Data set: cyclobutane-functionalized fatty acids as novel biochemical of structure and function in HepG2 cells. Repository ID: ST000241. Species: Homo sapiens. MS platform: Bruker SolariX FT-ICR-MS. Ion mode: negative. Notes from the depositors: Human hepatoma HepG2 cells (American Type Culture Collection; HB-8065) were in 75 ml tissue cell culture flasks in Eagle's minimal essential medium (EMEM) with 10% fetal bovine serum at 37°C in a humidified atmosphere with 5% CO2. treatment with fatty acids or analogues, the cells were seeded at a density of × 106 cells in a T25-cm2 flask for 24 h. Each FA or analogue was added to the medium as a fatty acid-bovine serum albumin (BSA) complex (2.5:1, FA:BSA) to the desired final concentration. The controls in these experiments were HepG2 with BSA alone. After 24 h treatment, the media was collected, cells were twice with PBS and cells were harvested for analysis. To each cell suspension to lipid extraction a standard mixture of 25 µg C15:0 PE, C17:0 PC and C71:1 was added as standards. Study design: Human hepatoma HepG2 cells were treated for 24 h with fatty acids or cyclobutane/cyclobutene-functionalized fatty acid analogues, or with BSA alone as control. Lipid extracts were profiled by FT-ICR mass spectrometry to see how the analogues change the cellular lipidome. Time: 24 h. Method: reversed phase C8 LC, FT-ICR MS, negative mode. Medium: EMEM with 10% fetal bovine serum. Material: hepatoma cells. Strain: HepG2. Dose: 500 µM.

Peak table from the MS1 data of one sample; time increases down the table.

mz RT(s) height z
742.522 2642 9.0e4 -
747.548 2642 8.9e4 -
1371.871 2645 9.9e4 -
804.547 2645 8.8e4 -
1400.901 2646 1.1e5 -
854.569 2648 1.3e5 -
778.532 2650 1.1e5 -
747.548 2652 8.8e4 -
459.197 2662 7.4e4 -
1424.905 2664 9.4e4 -
1453.937 2668 1.4e5 -
793.515 2670 7.6e4 -
778.532 2671 1.4e5 -
844.510 2671 1.2e5 -
804.544 2677 8.9e4 -
671.068 2681 1.2e5 -
742.523 2684 1.2e5 -
858.601 2685 9.9e4 -
854.569 2685 1.3e5 -
879.571 2688 1.1e5 -
768.536 2689 1.0e5 -
1453.938 2693 1.4e5 -
882.598 2697 1.3e5 -
747.548 2698 1.0e5 -
740.507 2698 9.5e4 -
794.550 2701 9.5e4 -
804.546 2707 8.4e4 -
827.083 2712 1.1e5 -
981.100 2714 1.2e5 -
671.068 2719 1.1e5 -
766.521 2721 1.2e5 -
882.598 2722 1.1e5 -
747.549 2724 1.2e5 -
870.525 2726 1.1e5 -
778.532 2726 1.0e5 -
459.196 2729 7.4e4 -
747.548 2735 9.6e4 -
649.956 2738 6.7e4 -
857.653 2740 8.8e4 -
804.547 2747 8.4e4 -
768.537 2747 9.9e4 -
778.532 2751 1.1e5 -
766.521 2754 1.3e5 -
459.197 2755 8.6e4 -
768.537 2755 8.9e4 -
742.523 2757 1.1e5 -
882.600 2759 1.3e5 -
844.509 2763 1.1e5 -
830.572 2763 7.9e4 -
882.598 2766 1.0e5 -
854.569 2766 9.9e4 -
768.536 2767 1.1e5 -
879.572 2767 9.7e4 -
857.652 2769 9.5e4 -
794.552 2773 8.0e4 -
747.549 2774 7.1e4 -
870.523 2779 1.1e5 -
742.523 2783 1.0e5 -
844.510 2785 1.1e5 -
778.531 2787 1.1e5 -
882.599 2795 1.1e5 -
766.521 2801 1.3e5 -
778.533 2806 8.0e4 -
878.567 2809 1.2e5 -
751.514 2812 1.4e5 -
844.509 2812 8.5e4 -
857.653 2815 1.2e5 1
742.523 2815 8.3e4 -
768.536 2819 1.0e5 -
854.569 2820 1.3e5 -
882.599 2823 1.0e5 -
459.197 2825 9.9e4 -
766.522 2826 8.6e4 -
857.653 2827 1.1e5 -
751.515 2831 1.3e5 -
778.534 2832 8.7e4 -
827.083 2835 1.2e5 -
742.522 2836 1.2e5 -
878.568 2842 1.3e5 -
844.509 2842 7.9e4 -
882.599 2851 9.1e4 -
742.523 2851 8.7e4 -
671.068 2857 1.4e5 -
650.528 2859 7.6e4 -
827.084 2860 1.3e5 -
768.536 2861 1.2e5 -
981.099 2862 9.4e4 -
742.523 2868 8.8e4 -
751.515 2868 1.4e5 -
768.537 2873 1.0e5 -
858.600 2874 8.7e4 -
650.483 2875 7.2e4 -
794.551 2881 7.3e4 -
882.598 2885 8.6e4 -
768.536 2889 1.1e5 -
870.525 2891 8.6e4 -
1425.913 2895 1.3e5 1
1453.938 2895 9.9e4 -
794.551 2902 8.6e4 -
742.523 2904 1.3e5 -
981.098 2906 1.3e5 -
1426.914 2907 9.5e4 -
751.515 2908 1.1e5 -
747.550 2909 7.6e4 -
804.545 2909 7.2e4 -
1425.914 2912 1.3e5 -
650.639 2918 8.0e4 -
1400.902 2920 1.2e5 -
826.539 2921 8.0e4 -
858.600 2927 1.1e5 -
766.521 2929 8.6e4 -
882.599 2930 1.3e5 -
1451.926 2931 1.2e5 -
804.547 2934 1.2e5 -
1400.904 2934 1.1e5 -
751.514 2936 8.9e4 -
857.653 2937 1.2e5 -
1399.901 2940 1.3e5 -
742.523 2943 1.2e5 -
768.536 2944 1.2e5 -
844.511 2945 9.4e4 -
1427.929 2948 1.2e5 -
878.568 2949 1.1e5 -
857.652 2954 8.6e4 -
1453.943 2957 1.4e5 1
882.599 2957 9.9e4 -
878.568 2960 1.2e5 -
981.097 2960 1.0e5 -
751.515 2966 1.2e5 -
858.599 2967 1.0e5 -
751.514 2976 1.2e5 -
778.532 2976 1.1e5 -
794.551 2978 8.5e4 -
742.522 2981 1.2e5 -
768.536 2983 1.2e5 -
778.532 2990 8.5e4 -
858.598 2991 9.1e4 -
794.550 2995 7.9e4 -
870.524 2997 1.1e5 -
882.598 2997 1.1e5 -
1454.947 2999 1.3e5 -
981.099 3002 1.2e5 -
855.573 3005 1.0e5 -
794.550 3005 1.2e5 -
743.525 3007 7.6e4 -
751.515 3011 1.1e5 -
804.546 3011 1.0e5 -
778.531 3019 7.6e4 -
769.540 3022 6.7e4 -
751.515 3023 1.1e5 -
855.571 3023 1.0e5 -
870.524 3025 7.9e4 -
858.599 3030 1.1e5 -
1454.946 3034 1.3e5 -
768.537 3038 1.0e5 -
981.098 3041 1.2e5 -
830.559 3046 1.2e5 -
858.599 3048 9.4e4 -
1454.948 3049 1.1e5 -
1429.941 3050 1.4e5 -
459.196 3056 7.6e4 -
769.540 3058 1.2e5 -
883.600 3063 9.8e4 -
716.508 3067 1.0e5 -
748.553 3067 8.2e4 -
794.551 3068 1.4e5 -
223.036 3072 5.5e4 -
718.523 3074 9.3e4 -
258.858 3075 7.7e4 -
776.544 3076 1.0e5 -
752.518 3076 8.9e4 -
814.541 3076 1.1e5 -
802.521 3076 9.6e4 -
267.531 3076 7.4e4 -
807.575 3076 7.1e4 -
818.495 3077 1.1e5 -
802.560 3078 1.1e5 -
275.047 3084 5.0e4 -
276.203 3085 8.4e4 -
817.547 3088 1.2e5 -
749.547 3089 1.4e5 -
883.603 3089 1.2e5 -
669.086 3090 8.6e4 -
837.502 3090 8.0e4 -
828.534 3093 1.2e5 -
249.870 3094 7.8e4 -
856.574 3098 9.1e4 -
816.556 3099 9.5e4 -
982.100 3100 7.9e4 -
837.502 3104 7.9e4 -
223.036 3106 8.2e4 -
981.099 3119 1.4e5 -
223.036 3123 5.5e4 -
223.036 3134 5.4e4 -
981.098 3171 1.0e5 -
981.099 3196 1.0e5 -
651.952 3221 7.9e4 -
981.099 3230 1.0e5 -
981.098 3364 1.0e5 -
827.082 3408 1.3e5 -
651.187 3425 9.2e4 -
827.083 3441 1.4e5 -
981.098 3444 1.1e5 -
651.355 3473 6.9e4 -
650.833 3486 8.6e4 -
828.085 3505 6.3e4 -
981.098 3518 1.1e5 -
223.036 3528 4.6e4 -
981.097 3581 9.6e4 -
